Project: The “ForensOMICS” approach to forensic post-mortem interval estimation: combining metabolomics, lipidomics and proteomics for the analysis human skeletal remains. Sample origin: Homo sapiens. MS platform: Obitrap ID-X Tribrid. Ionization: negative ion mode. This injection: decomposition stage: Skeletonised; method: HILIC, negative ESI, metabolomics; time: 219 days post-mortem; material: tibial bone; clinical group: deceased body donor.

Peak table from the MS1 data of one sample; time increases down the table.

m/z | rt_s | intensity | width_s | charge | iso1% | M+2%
942.577 | 564 | 5.7e4 | 4 | 1 | 66 | -
838.641 | 564 | 4.7e4 | 4 | - | - | -
757.611 | 564 | 4.1e4 | 3 | - | - | -
870.673 | 564 | 4.1e4 | 7 | - | - | -
938.566 | 564 | 3.8e4 | 6 | - | - | -
842.563 | 564 | 3.7e4 | 36 | - | - | -
1010.564 | 564 | 3.6e4 | 3 | - | - | -
617.585 | 564 | 3.4e4 | 16 | - | - | -
895.579 | 564 | 3.2e4 | 13 | - | - | -
923.755 | 564 | 2.9e4 | 4 | - | - | -
989.789 | 564 | 2.8e4 | 5 | - | - | -
870.579 | 565 | 6.6e4 | 5 | 1 | 61 | 43
810.611 | 565 | 4.9e4 | 4 | 1 | 70 | -
1016.581 | 565 | 4.3e4 | 5 | 1 | 69 | -
809.623 | 565 | 3.2e4 | 25 | - | - | -
829.608 | 565 | 3.0e4 | 5 | - | - | -
896.580 | 565 | 2.9e4 | 3 | - | - | -
759.611 | 565 | 2.8e4 | 9 | - | - | -
824.616 | 565 | 2.7e4 | 16 | - | - | -
756.633 | 565 | 3.9e4 | 4 | - | - | -
724.870 | 565 | 3.1e4 | 45 | - | - | -
974.662 | 565 | 2.9e4 | 5 | - | - | -
1011.685 | 566 | 4.7e4 | 6 | 1 | 62 | -
1048.774 | 567 | 6.3e4 | 5 | 1 | 79 | -
565.554 | 567 | 5.1e4 | 6 | 1 | 54 | -
530.885 | 567 | 4.9e4 | 3 | - | - | -
524.037 | 567 | 4.6e4 | 5 | - | - | -
868.685 | 568 | 7.9e4 | 5 | 1 | 68 | -
488.887 | 568 | 2.9e4 | 17 | - | - | -
572.429 | 568 | 2.9e4 | 4 | - | - | -
560.883 | 569 | 3.4e4 | 54 | - | - | -
832.450 | 569 | 3.1e4 | 23 | - | - | -
694.596 | 569 | 3.2e4 | 10 | - | - | -
703.601 | 570 | 4.7e4 | 5 | - | - | -
501.477 | 570 | 4.1e4 | 3 | - | - | -
728.622 | 570 | 3.1e4 | 3 | - | - | -
785.627 | 571 | 9.0e4 | 6 | 1 | 60 | 22
778.615 | 571 | 4.7e4 | 6 | - | - | -
824.610 | 571 | 3.0e4 | 8 | - | - | -
630.557 | 572 | 1.5e5 | 5 | 1 | 39 | 35
1018.737 | 572 | 1.2e5 | 5 | 1 | 70 | 20
1061.759 | 572 | 1.1e5 | 6 | 1 | 66 | 27
377.299 | 572 | 3.0e4 | 8 | - | - | -
903.599 | 572 | 3.0e4 | 23 | - | - | -
1086.727 | 572 | 3.0e4 | 4 | - | - | -
701.602 | 572 | 1.6e5 | 6 | 1 | 53 | -
884.680 | 572 | 6.5e4 | 5 | - | - | -
832.642 | 572 | 5.5e4 | 4 | - | - | -
658.578 | 572 | 2.7e4 | 5 | - | - | -
752.599 | 573 | 6.4e4 | 5 | 1 | 58 | -
670.974 | 573 | 4.2e4 | 7 | - | - | -
798.591 | 574 | 1.3e5 | 8 | 1 | 41 | -
776.600 | 574 | 4.8e4 | 4 | - | - | -
723.624 | 574 | 3.3e4 | 4 | - | - | -
714.841 | 574 | 3.1e4 | 9 | - | - | -
725.604 | 574 | 2.8e4 | 6 | - | - | -
637.586 | 574 | 1.5e5 | 5 | 1 | 34 | -
746.589 | 574 | 1.1e5 | 4 | 1 | 50 | 23
792.578 | 574 | 1.1e5 | 4 | 1 | 53 | -
919.597 | 574 | 8.0e4 | 34 | - | - | -
627.558 | 574 | 4.8e4 | 6 | 1 | 55 | -
894.719 | 575 | 4.2e4 | 7 | - | - | -
991.637 | 575 | 3.5e4 | 22 | - | - | -
670.472 | 575 | 4.1e4 | 6 | - | - | -
828.598 | 576 | 1.4e5 | 4 | 1 | 54 | 22
898.695 | 576 | 9.0e4 | 5 | 1 | 60 | -
857.674 | 576 | 7.3e4 | 5 | 1 | 76 | -
885.694 | 576 | 4.6e4 | 12 | - | - | -
681.614 | 576 | 3.9e4 | 7 | - | - | -
794.610 | 576 | 9.6e4 | 5 | - | - | -
753.633 | 576 | 8.9e4 | 4 | 1 | 48 | -
850.596 | 576 | 7.4e4 | 3 | 1 | 40 | 32
743.613 | 576 | 6.2e4 | 6 | - | - | -
771.546 | 576 | 3.4e4 | 4 | - | - | -
895.653 | 576 | 3.2e4 | 9 | - | - | -
840.563 | 577 | 1.1e5 | 105 | - | - | -
720.570 | 577 | 6.2e4 | 6 | - | - | -
772.581 | 577 | 4.5e4 | 4 | - | - | -
694.591 | 577 | 3.3e4 | 10 | - | - | -
750.541 | 577 | 3.0e4 | 5 | - | - | -
894.650 | 577 | 3.0e4 | 11 | - | - | -
748.543 | 577 | 2.8e4 | 3 | - | - | -
672.569 | 578 | 1.1e5 | 6 | 1 | 53 | -
844.580 | 578 | 4.1e4 | 4 | 1 | 80 | -
557.455 | 578 | 3.5e4 | 3 | - | - | -
711.591 | 578 | 3.1e4 | 3 | - | - | -
1077.836 | 578 | 2.8e4 | 8 | - | - | -
665.589 | 578 | 4.4e4 | 5 | - | - | -
730.524 | 579 | 1.4e5 | 5 | 1 | 63 | 18
995.661 | 579 | 9.7e4 | 5 | 1 | 51 | -
849.659 | 579 | 8.4e4 | 5 | 1 | 45 | 40
1063.648 | 579 | 5.5e4 | 6 | 1 | 61 | -
654.557 | 579 | 4.5e4 | 6 | 1 | 49 | -
917.646 | 579 | 3.8e4 | 5 | - | - | -
990.650 | 579 | 3.7e4 | 4 | - | - | -
989.645 | 579 | 3.2e4 | 6 | - | - | -
862.650 | 580 | 1.4e5 | 5 | 1 | 55 | 50
940.666 | 580 | 1.2e5 | 5 | 1 | 57 | 34
630.557 | 580 | 1.1e5 | 4 | 1 | 49 | -
664.586 | 580 | 1.0e5 | 5 | - | - | -
865.586 | 580 | 9.1e4 | 38 | - | - | -
774.635 | 580 | 6.1e4 | 5 | - | - | -
925.770 | 580 | 4.5e4 | 5 | 1 | 62 | -
1008.654 | 580 | 4.2e4 | 4 | 1 | 50 | -
694.538 | 580 | 3.3e4 | 50 | - | - | -
852.655 | 580 | 3.0e4 | 4 | - | - | -
377.299 | 580 | 3.0e4 | 17 | - | - | -
784.664 | 580 | 8.1e4 | 6 | 1 | 58 | -
466.301 | 580 | 3.5e4 | 20 | - | - | -
951.786 | 581 | 3.3e4 | 5 | - | - | -
830.535 | 582 | 6.6e4 | 29 | - | - | -
605.404 | 582 | 4.6e4 | 5 | 1 | 62 | -
662.474 | 582 | 3.7e4 | 8 | - | - | -
634.820 | 582 | 2.9e4 | 36 | - | - | -
712.642 | 582 | 9.0e4 | 5 | 1 | 58 | -
1099.775 | 582 | 5.0e4 | 6 | 1 | 83 | -
773.376 | 582 | 2.7e4 | 16 | - | - | -
826.635 | 583 | 8.4e4 | 5 | 1 | 46 | -
775.638 | 583 | 6.0e4 | 5 | 1 | 69 | -
729.544 | 583 | 4.8e4 | 5 | - | - | -
936.696 | 583 | 2.9e4 | 15 | - | - | -
682.509 | 584 | 6.3e4 | 36 | - | - | -
751.500 | 584 | 6.0e4 | 9 | - | - | -
787.622 | 584 | 4.9e4 | 5 | 1 | 80 | -
370.242 | 585 | 5.8e4 | 27 | - | - | -
882.700 | 585 | 1.0e5 | 5 | 1 | 51 | -
451.450 | 585 | 7.6e4 | 5 | 1 | 34 | -
897.810 | 585 | 4.1e4 | 4 | 1 | 45 | -
1075.776 | 585 | 2.8e4 | 5 | - | - | -
681.505 | 586 | 1.2e5 | 44 | - | - | -
759.521 | 586 | 1.1e5 | 100 | - | - | -
783.723 | 586 | 3.8e4 | 5 | - | - | -
498.845 | 586 | 2.8e4 | 38 | - | - | -
683.504 | 586 | 5.7e4 | 47 | - | - | -
670.588 | 586 | 3.7e4 | 6 | - | - | -
987.694 | 586 | 3.0e4 | 11 | - | - | -
579.570 | 587 | 1.2e5 | 6 | 1 | 47 | -
912.678 | 587 | 2.9e4 | 12 | - | - | -
735.542 | 587 | 2.7e4 | 9 | - | - | -
877.551 | 588 | 8.2e4 | 35 | - | - | -
754.654 | 588 | 8.2e4 | 8 | 1 | 56 | -
920.596 | 588 | 7.3e4 | 16 | - | - | -
744.626 | 588 | 6.5e4 | 5 | - | - | -
1020.742 | 588 | 4.5e4 | 4 | 1 | 54 | -
827.509 | 588 | 3.2e4 | 66 | - | - | -
846.655 | 589 | 1.5e5 | 5 | 1 | 70 | 50
760.524 | 589 | 6.5e4 | 42 | - | - | -
724.643 | 589 | 6.3e4 | 5 | 1 | 39 | -
992.649 | 589 | 2.8e4 | 6 | - | - | -
924.672 | 589 | 8.0e4 | 5 | 1 | 54 | -
654.602 | 590 | 7.0e4 | 5 | 1 | 62 | -
657.616 | 590 | 9.6e4 | 14 | 1 | 45 | -
945.644 | 590 | 5.4e4 | 15 | - | - | -
644.573 | 590 | 3.7e4 | 5 | 1 | 60 | -
879.553 | 590 | 3.4e4 | 16 | - | - | -
712.600 | 590 | 3.4e4 | 3 | - | - | -
962.631 | 590 | 3.3e4 | 23 | 1 | 68 | 63
674.581 | 590 | 3.2e4 | 6 | - | - | -
855.558 | 590 | 3.2e4 | 42 | - | - | -
633.608 | 590 | 3.0e4 | 6 | - | - | -
688.598 | 591 | 1.2e5 | 5 | 1 | 46 | 46
731.627 | 591 | 9.2e4 | 3 | 1 | 46 | -
786.627 | 591 | 6.1e4 | 3 | - | - | -
728.538 | 591 | 5.8e4 | 7 | 1 | 57 | -
828.588 | 591 | 4.9e4 | 7 | 1 | 56 | -
705.595 | 591 | 4.2e4 | 3 | - | - | -
750.575 | 591 | 4.1e4 | 5 | - | - | -
723.629 | 591 | 3.6e4 | 3 | - | - | -
608.319 | 591 | 3.6e4 | 12 | - | - | -
861.701 | 592 | 7.8e4 | 4 | 1 | 63 | -
841.564 | 592 | 6.8e4 | 40 | - | - | -
758.594 | 592 | 5.5e4 | 4 | - | - | -
700.597 | 592 | 4.7e4 | 5 | 1 | 59 | -
424.909 | 592 | 5.1e4 | 55 | - | - | -
726.538 | 592 | 4.8e4 | 3 | - | - | -
677.480 | 592 | 3.8e4 | 9 | 2 | 96 | -
379.920 | 592 | 2.8e4 | 22 | - | - | -
833.563 | 593 | 6.1e4 | 24 | - | - | -
946.650 | 593 | 3.4e4 | 12 | - | - | -
698.584 | 593 | 3.2e4 | 8 | - | - | -
884.600 | 593 | 3.2e4 | 12 | - | - | -
599.327 | 593 | 3.0e4 | 30 | - | - | -
686.588 | 593 | 1.3e5 | 8 | 1 | 33 | -
708.611 | 593 | 8.8e4 | 6 | - | - | -
794.615 | 593 | 8.1e4 | 5 | - | - | -
854.584 | 593 | 7.6e4 | 5 | 1 | 54 | -
730.612 | 593 | 5.8e4 | 5 | - | - | -
894.703 | 593 | 4.4e4 | 5 | - | - | -
994.568 | 593 | 4.3e4 | 5 | - | - | -
725.605 | 593 | 4.2e4 | 12 | - | - | -
812.602 | 593 | 3.8e4 | 7 | 1 | 77 | -
1000.586 | 593 | 3.7e4 | 5 | 1 | 55 | -
836.660 | 593 | 3.6e4 | 6 | - | - | -
515.895 | 593 | 3.2e4 | 13 | - | - | -
875.702 | 593 | 2.8e4 | 6 | - | - | -
858.594 | 594 | 1.5e5 | 5 | 1 | 61 | 14
780.574 | 594 | 1.4e5 | 6 | 1 | 70 | -
932.601 | 594 | 9.8e4 | 5 | 1 | 59 | -
822.647 | 594 | 9.7e4 | 5 | 1 | 50 | -
762.559 | 594 | 8.1e4 | 6 | - | - | -
569.434 | 594 | 7.2e4 | 6 | 1 | 42 | -
566.901 | 594 | 4.0e4 | 12 | - | - | -
533.503 | 594 | 3.8e4 | 4 | - | - | -
855.647 | 594 | 3.8e4 | 5 | - | - | -
728.389 | 594 | 3.7e4 | 3 | - | - | -
713.603 | 594 | 3.6e4 | 7 | - | - | -
640.579 | 594 | 3.3e4 | 4 | - | - | -
768.383 | 594 | 2.9e4 | 6 | - | - | -
926.581 | 594 | 6.4e4 | 5 | 1 | 63 | -
714.415 | 594 | 4.1e4 | 42 | - | - | -
646.610 | 594 | 3.9e4 | 7 | - | - | -
939.627 | 594 | 3.5e4 | 30 | 1 | 66 | -
700.522 | 594 | 2.7e4 | 4 | - | - | -
740.638 | 595 | 1.6e5 | 5 | 1 | 43 | -
650.607 | 595 | 1.5e5 | 5 | 1 | 47 | -
874.700 | 595 | 5.4e4 | 8 | - | - | -
705.612 | 595 | 4.6e4 | 6 | 1 | 67 | -
729.717 | 595 | 3.7e4 | 3 | - | - | -
856.583 | 595 | 3.7e4 | 3 | - | - | -
688.581 | 595 | 3.1e4 | 3 | - | - | -
922.573 | 595 | 2.8e4 | 5 | - | - | -
723.107 | 595 | 5.4e4 | 4 | - | - | -
734.229 | 595 | 5.2e4 | 4 | - | - | -
728.578 | 595 | 4.9e4 | 3 | - | - | -
620.597 | 595 | 3.1e4 | 3 | - | - | -
1090.763 | 595 | 3.1e4 | 3 | - | - | -
846.623 | 595 | 2.8e4 | 5 | - | - | -
886.695 | 597 | 1.6e5 | 4 | 1 | 55 | 21
555.439 | 597 | 6.6e4 | 6 | 1 | 42 | -
1037.776 | 597 | 3.2e4 | 4 | - | - | -
876.665 | 597 | 3.2e4 | 3 | - | - | -
469.127 | 597 | 2.9e4 | 19 | - | - | -
685.340 | 597 | 2.8e4 | 50 | - | - | -
788.651 | 597 | 9.4e4 | 5 | - | - | -
873.703 | 597 | 7.8e4 | 6 | - | - | -
593.585 | 597 | 3.0e4 | 8 | - | - | -
654.602 | 598 | 5.6e4 | 5 | 1 | 53 | -
532.864 | 598 | 3.0e4 | 117 | - | - | -
726.658 | 599 | 1.3e5 | 5 | 1 | 43 | -
789.654 | 599 | 8.9e4 | 5 | 1 | 47 | -
531.523 | 599 | 5.5e4 | 5 | - | - | -
1090.818 | 599 | 5.4e4 | 6 | - | - | -
985.741 | 599 | 3.2e4 | 4 | - | - | -
567.500 | 599 | 1.4e5 | 5 | 1 | 47 | 29
594.519 | 599 | 6.3e4 | 5 | 1 | 43 | -
1089.789 | 599 | 4.3e4 | 5 | - | - | -
908.639 | 599 | 3.7e4 | 6 | - | - | -
669.482 | 599 | 3.4e4 | 9 | 2 | 86 | -
840.651 | 600 | 1.1e5 | 6 | 1 | 52 | -
605.560 | 600 | 6.2e4 | 6 | 1 | 37 | -
716.594 | 600 | 3.9e4 | 5 | - | - | -
798.424 | 600 | 3.9e4 | 10 | 1 | 47 | -
763.457 | 600 | 3.1e4 | 20 | - | - | -
1011.758 | 601 | 1.4e5 | 5 | 1 | 59 | 19
755.460 | 601 | 1.3e5 | 66 | 1 | 67 | -
713.413 | 601 | 6.6e4 | 26 | - | - | -
740.618 | 601 | 3.4e4 | 5 | - | - | -
1091.829 | 601 | 3.1e4 | 5 | - | - | -
637.321 | 601 | 3.0e4 | 47 | - | - | -
645.517 | 601 | 3.0e4 | 6 | - | - | -
645.617 | 601 | 7.4e4 | 10 | 1 | 37 | -
619.601 | 602 | 5.7e4 | 15 | - | - | -
631.344 | 602 | 3.6e4 | 14 | - | - | -
757.460 | 602 | 4.7e4 | 68 | - | - | -
879.553 | 602 | 3.5e4 | 7 | - | - | -
722.627 | 602 | 3.5e4 | 6 | - | - | -
782.570 | 602 | 2.7e4 | 5 | - | - | -
712.598 | 603 | 3.1e4 | 3 | - | - | -
684.603 | 605 | 1.5e5 | 5 | - | - | -
713.621 | 605 | 8.1e4 | 3 | - | - | -
868.740 | 605 | 8.0e4 | 7 | 1 | 54 | 20
870.700 | 605 | 7.8e4 | 5 | 1 | 45 | -
714.624 | 605 | 6.1e4 | 3 | - | - | -
375.256 | 605 | 2.9e4 | 22 | - | - | -
738.659 | 606 | 1.5e5 | 6 | 1 | 48 | 17
642.376 | 606 | 6.5e4 | 51 | - | - | -
555.476 | 606 | 5.3e4 | 5 | - | - | -
671.630 | 606 | 3.1e4 | 8 | - | - | -
736.643 | 607 | 9.5e4 | 5 | 1 | 52 | -
885.705 | 607 | 5.3e4 | 5 | 1 | 61 | -
918.702 | 607 | 3.0e4 | 5 | - | - | -
722.406 | 607 | 2.7e4 | 12 | - | - | -
726.617 | 607 | 8.8e4 | 5 | - | - | -
736.604 | 607 | 3.2e4 | 4 | - | - | -
826.621 | 608 | 1.4e5 | 5 | 1 | 67 | 24
723.624 | 608 | 7.3e4 | 5 | 1 | 50 | -
751.654 | 608 | 6.5e4 | 5 | 1 | 49 | -
666.636 | 608 | 4.3e4 | 5 | 1 | 54 | -
848.618 | 608 | 4.3e4 | 5 | - | - | -
774.621 | 608 | 4.1e4 | 9 | 1 | 60 | -
770.602 | 608 | 3.8e4 | 4 | 1 | 63 | -
746.563 | 608 | 2.7e4 | 4 | - | - | -
845.700 | 608 | 2.7e4 | 5 | - | - | -
529.508 | 609 | 6.7e4 | 5 | 1 | 54 | -
699.608 | 609 | 4.4e4 | 8 | - | - | -
849.625 | 609 | 3.7e4 | 9 | - | - | -
688.599 | 609 | 3.4e4 | 5 | - | - | -
748.563 | 609 | 3.0e4 | 3 | - | - | -
936.695 | 609 | 2.8e4 | 12 | - | - | -
852.603 | 609 | 2.7e4 | 7 | - | - | -
735.627 | 610 | 8.1e4 | 6 | - | - | -
759.643 | 610 | 5.8e4 | 5 | - | - | -
1033.788 | 610 | 5.8e4 | 5 | 1 | 85 | -
745.629 | 610 | 3.2e4 | 4 | - | - | -
754.654 | 610 | 9.2e4 | 5 | 1 | 63 | -
778.616 | 610 | 7.9e4 | 5 | 1 | 44 | -
696.643 | 610 | 6.1e4 | 8 | 1 | 38 | -
760.647 | 610 | 5.0e4 | 4 | - | - | -
810.640 | 611 | 9.3e4 | 5 | 1 | 47 | -
727.619 | 612 | 9.5e4 | 6 | - | - | -
664.622 | 612 | 7.4e4 | 4 | 1 | 42 | -
744.625 | 612 | 6.8e4 | 5 | - | - | -
719.627 | 612 | 4.5e4 | 4 | - | - | -
824.615 | 612 | 4.4e4 | 26 | - | - | -
714.538 | 612 | 3.4e4 | 3 | - | - | -
748.604 | 612 | 1.5e5 | 5 | 1 | 47 | 13
728.620 | 612 | 9.3e4 | 5 | - | - | -
794.595 | 612 | 8.8e4 | 5 | - | - | -
772.645 | 612 | 4.4e4 | 5 | 1 | 62 | -
931.615 | 612 | 4.1e4 | 43 | - | - | -
870.728 | 612 | 3.8e4 | 5 | - | - | -
861.694 | 612 | 3.3e4 | 5 | 1 | 82 | -
630.808 | 612 | 2.8e4 | 52 | - | - | -
802.667 | 613 | 3.8e4 | 4 | 1 | 46 | -
900.710 | 613 | 3.6e4 | 4 | 1 | 65 | -
716.537 | 613 | 2.8e4 | 4 | - | - | -
882.755 | 613 | 6.7e4 | 8 | 1 | 63 | -
719.566 | 613 | 6.7e4 | 33 | - | - | -
812.695 | 613 | 4.2e4 | 4 | - | - | -
904.603 | 613 | 4.0e4 | 8 | - | - | -
767.575 | 613 | 3.5e4 | 32 | - | - | -
906.701 | 613 | 3.2e4 | 6 | - | - | -
685.607 | 614 | 1.1e5 | 9 | 1 | 51 | 24
930.612 | 614 | 5.4e4 | 59 | - | - | -
464.877 | 614 | 3.6e4 | 107 | - | - | -
709.534 | 614 | 2.9e4 | 11 | - | - | -
717.566 | 614 | 2.8e4 | 7 | - | - | -
878.553 | 615 | 7.1e4 | 69 | - | - | -
786.678 | 615 | 4.9e4 | 12 | 1 | 39 | -
780.823 | 615 | 3.4e4 | 32 | - | - | -
793.608 | 615 | 3.0e4 | 16 | - | - | -
736.605 | 615 | 4.6e4 | 3 | - | - | -
721.409 | 615 | 3.3e4 | 16 | - | - | -
377.242 | 616 | 3.0e4 | 13 | - | - | -
709.362 | 616 | 2.9e4 | 13 | - | - | -
922.594 | 616 | 2.7e4 | 31 | - | - | -
973.662 | 617 | 6.0e4 | 71 | - | - | -
637.322 | 618 | 2.8e4 | 16 | - | - | -
796.701 | 619 | 3.3e4 | 6 | 1 | 67 | -
772.374 | 619 | 2.8e4 | 45 | - | - | -
782.685 | 619 | 4.8e4 | 6 | 1 | 60 | -
1147.804 | 619 | 4.1e4 | 7 | - | - | -
701.604 | 620 | 4.6e4 | 8 | - | - | -
884.715 | 620 | 2.9e4 | 4 | 1 | 80 | -
925.701 | 621 | 5.1e4 | 5 | 1 | 69 | 45
890.733 | 621 | 4.3e4 | 6 | 1 | 65 | -
661.639 | 621 | 3.7e4 | 10 | - | - | -
935.730 | 622 | 7.8e4 | 5 | - | - | -
708.648 | 622 | 5.2e4 | 5 | 1 | 44 | -
752.675 | 622 | 2.7e4 | 3 | - | - | -
505.497 | 622 | 6.3e4 | 4 | - | - | -
506.500 | 622 | 3.6e4 | 4 | - | - | -
870.725 | 622 | 3.1e4 | 8 | - | - | -
685.647 | 623 | 1.1e5 | 10 | 1 | 49 | -
906.700 | 623 | 3.3e4 | 5 | - | - | -
964.631 | 623 | 2.9e4 | 58 | - | - | -
882.676 | 623 | 2.8e4 | 4 | 1 | 89 | -
846.704 | 624 | 1.4e5 | 5 | 1 | 30 | -
845.699 | 624 | 1.3e5 | 6 | - | - | -
607.601 | 624 | 8.9e4 | 6 | 1 | 44 | -
737.639 | 624 | 7.0e4 | 4 | - | - | -
683.636 | 624 | 6.8e4 | 6 | 1 | 23 | -
861.696 | 624 | 4.0e4 | 6 | - | - | -
743.650 | 624 | 3.6e4 | 5 | - | - | -
356.922 | 624 | 3.1e4 | 44 | - | - | -
794.647 | 624 | 3.0e4 | 3 | - | - | -
702.614 | 624 | 1.4e5 | 4 | 1 | 42 | 38
716.630 | 624 | 1.2e5 | 4 | 1 | 58 | 38
712.643 | 624 | 1.2e5 | 4 | 1 | 52 | 20
672.604 | 624 | 5.5e4 | 6 | - | - | -
936.724 | 624 | 5.3e4 | 7 | - | - | -
377.299 | 624 | 3.0e4 | 29 | - | - | -
710.661 | 625 | 5.4e4 | 6 | 1 | 60 | -
702.807 | 625 | 2.9e4 | 40 | - | - | -
731.596 | 625 | 6.6e4 | 4 | 1 | 52 | -
806.718 | 625 | 4.4e4 | 4 | 1 | 68 | -
892.642 | 625 | 3.2e4 | 4 | - | - | -
869.717 | 625 | 3.1e4 | 3 | - | - | -
724.643 | 626 | 1.4e5 | 6 | 1 | 60 | -
824.657 | 626 | 1.0e5 | 4 | 1 | 59 | -
773.659 | 626 | 8.1e4 | 5 | 1 | 48 | 22
714.616 | 626 | 7.4e4 | 6 | 1 | 54 | -
479.481 | 627 | 7.8e4 | 5 | 1 | 28 | -
830.607 | 627 | 3.6e4 | 5 | - | - | -
788.640 | 628 | 6.5e4 | 7 | 1 | 51 | -
709.611 | 628 | 4.2e4 | 6 | - | - | -
648.625 | 628 | 3.9e4 | 4 | - | - | -
752.591 | 628 | 3.2e4 | 5 | - | - | -
733.644 | 628 | 1.1e5 | 4 | 1 | 45 | -
760.612 | 628 | 7.0e4 | 6 | 1 | 39 | -
